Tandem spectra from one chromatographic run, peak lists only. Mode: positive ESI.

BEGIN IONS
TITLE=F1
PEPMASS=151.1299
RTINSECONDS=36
94.898 8
106.065 7
110.971 7
120.079 10
132.003 15
134.096 40
135.104 100
136.107 11
147.001 7
151.130 35
END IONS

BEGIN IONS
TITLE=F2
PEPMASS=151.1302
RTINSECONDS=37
105.074 8
118.064 6
120.079 11
121.083 6
122.063 7
134.096 22
135.104 100
136.107 21
138.959 7
151.130 34
END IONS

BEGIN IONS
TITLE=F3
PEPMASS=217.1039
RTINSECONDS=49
129.987 8
154.053 8
159.017 11
161.001 7
162.028 8
164.903 7
168.958 7
174.986 12
193.001 10
217.103 100
END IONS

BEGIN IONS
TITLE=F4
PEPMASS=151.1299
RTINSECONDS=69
107.052 7
124.019 7
132.002 12
133.004 6
134.096 38
134.939 6
135.104 100
136.072 7
136.106 15
151.130 19
END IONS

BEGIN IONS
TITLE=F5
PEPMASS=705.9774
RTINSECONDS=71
204.965 20
455.987 20
582.026 20
595.023 20
602.014 35
622.023 35
623.021 19
644.012 100
646.005 21
705.982 25
END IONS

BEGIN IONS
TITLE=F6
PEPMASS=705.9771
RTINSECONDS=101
226.073 14
248.979 12
270.002 16
422.911 14
502.105 15
602.016 39
629.865 17
644.006 100
645.008 26
646.001 16
END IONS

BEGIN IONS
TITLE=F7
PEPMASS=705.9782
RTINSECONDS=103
344.962 9
399.901 10
456.823 10
539.958 9
601.966 10
602.023 17
604.033 10
622.030 17
644.010 100
705.979 20
END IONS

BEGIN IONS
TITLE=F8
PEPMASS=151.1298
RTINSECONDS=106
106.066 10
108.082 9
110.008 11
119.065 9
120.079 24
132.005 17
134.095 46
135.103 100
136.107 27
151.132 36
END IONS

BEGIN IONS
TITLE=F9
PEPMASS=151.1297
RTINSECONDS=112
80.943 8
108.043 7
117.056 6
120.077 10
132.004 11
134.095 24
135.104 100
136.108 10
147.100 6
151.129 17
END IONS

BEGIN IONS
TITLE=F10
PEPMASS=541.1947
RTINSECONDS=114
143.023 11
283.104 100
299.071 49
317.080 33
335.088 18
344.046 13
345.074 29
346.087 12
363.084 23
508.009 16
END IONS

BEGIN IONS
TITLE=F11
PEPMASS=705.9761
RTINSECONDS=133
326.012 11
354.014 13
435.976 11
467.084 11
538.013 11
562.012 12
602.016 44
644.013 100
645.028 11
705.978 50
END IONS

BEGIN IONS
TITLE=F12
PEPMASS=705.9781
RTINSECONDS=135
165.943 11
400.980 14
500.461 13
602.015 36
621.864 13
631.564 11
644.007 100
645.008 25
691.007 11
705.974 37
END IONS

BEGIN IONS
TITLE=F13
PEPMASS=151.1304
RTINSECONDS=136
107.085 17
110.006 17
120.079 18
122.094 24
132.005 32
134.095 71
135.103 100
136.107 53
149.135 19
151.131 86
END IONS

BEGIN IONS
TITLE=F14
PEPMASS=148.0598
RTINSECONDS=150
106.006 17
110.981 9
120.079 20
121.945 9
124.013 7
128.952 9
129.994 10
132.003 10
134.095 39
135.103 100
END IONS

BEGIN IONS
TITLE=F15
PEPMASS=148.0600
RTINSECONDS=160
106.004 35
116.968 16
120.081 22
130.005 20
132.001 29
132.067 16
134.094 58
135.104 100
139.008 19
140.955 20
END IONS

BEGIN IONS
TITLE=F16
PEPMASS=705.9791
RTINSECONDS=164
448.895 13
479.816 12
495.186 13
567.858 16
583.010 12
602.051 17
603.026 12
644.012 100
645.011 29
705.977 41
END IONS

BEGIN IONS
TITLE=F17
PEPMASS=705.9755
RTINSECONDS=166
405.973 13
459.434 13
508.413 12
541.801 13
553.542 12
603.020 20
622.023 13
644.010 100
645.016 17
705.974 35
END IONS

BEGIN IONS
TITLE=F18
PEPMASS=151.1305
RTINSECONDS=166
107.071 10
117.061 10
120.083 8
122.096 9
132.006 15
134.096 39
134.941 11
135.104 100
139.095 9
151.130 31
END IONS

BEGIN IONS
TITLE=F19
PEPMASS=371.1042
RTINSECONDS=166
227.969 66
238.939 59
327.986 60
329.132 61
329.999 100
330.086 88
337.992 76
338.997 60
355.950 66
371.107 80
END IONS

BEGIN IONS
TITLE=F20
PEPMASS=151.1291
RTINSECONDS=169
110.973 19
120.081 21
128.016 7
132.003 12
133.002 8
133.089 8
134.096 22
135.104 100
136.105 12
151.128 26
END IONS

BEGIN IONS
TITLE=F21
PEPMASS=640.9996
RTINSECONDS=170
327.228 17
407.382 17
441.935 15
520.016 20
547.467 16
558.046 16
588.034 18
602.021 16
622.026 29
641.001 100
END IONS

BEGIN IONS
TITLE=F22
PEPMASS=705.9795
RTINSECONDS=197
254.048 19
354.081 18
571.459 17
602.017 49
622.022 39
623.041 21
644.010 100
645.007 34
646.015 25
705.975 46
END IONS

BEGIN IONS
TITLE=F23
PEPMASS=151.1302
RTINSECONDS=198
106.062 5
120.079 14
122.022 6
133.013 6
134.096 19
135.102 100
136.106 7
137.109 6
143.054 8
151.129 26
END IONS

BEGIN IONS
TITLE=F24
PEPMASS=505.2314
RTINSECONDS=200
190.919 16
249.091 31
267.097 38
285.108 29
295.098 37
303.121 24
313.103 45
315.110 21
331.116 100
505.231 47
END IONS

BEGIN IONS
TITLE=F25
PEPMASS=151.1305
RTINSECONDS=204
110.981 7
116.934 10
119.021 9
119.070 11
120.079 9
132.001 8
134.096 27
135.103 100
136.107 16
151.131 63
END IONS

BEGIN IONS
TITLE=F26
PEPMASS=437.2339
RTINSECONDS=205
114.994 9
223.103 11
251.049 11
274.010 12
303.971 10
373.988 12
397.024 9
418.019 16
427.018 12
437.240 100
END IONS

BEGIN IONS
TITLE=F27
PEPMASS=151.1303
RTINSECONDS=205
110.008 8
120.081 23
122.063 10
130.066 10
132.003 15
134.097 35
135.105 100
136.105 32
148.106 8
151.130 15
END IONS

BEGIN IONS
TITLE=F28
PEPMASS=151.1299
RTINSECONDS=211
107.050 7
110.056 7
120.079 20
123.008 7
132.006 8
134.096 37
135.103 100
136.106 26
148.038 8
151.132 24
END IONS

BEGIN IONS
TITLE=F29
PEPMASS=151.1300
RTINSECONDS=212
94.072 7
107.085 8
110.013 7
120.079 15
123.068 7
134.098 46
135.104 100
136.035 9
136.111 8
151.131 33
END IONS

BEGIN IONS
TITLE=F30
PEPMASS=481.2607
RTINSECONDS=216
214.918 11
283.067 9
304.360 13
305.973 11
311.815 11
335.870 9
348.156 12
387.039 9
441.993 9
481.261 100
END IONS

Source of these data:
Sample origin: Streptococcus sp. C150
MS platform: maXis
Material: biofilm extract
Title: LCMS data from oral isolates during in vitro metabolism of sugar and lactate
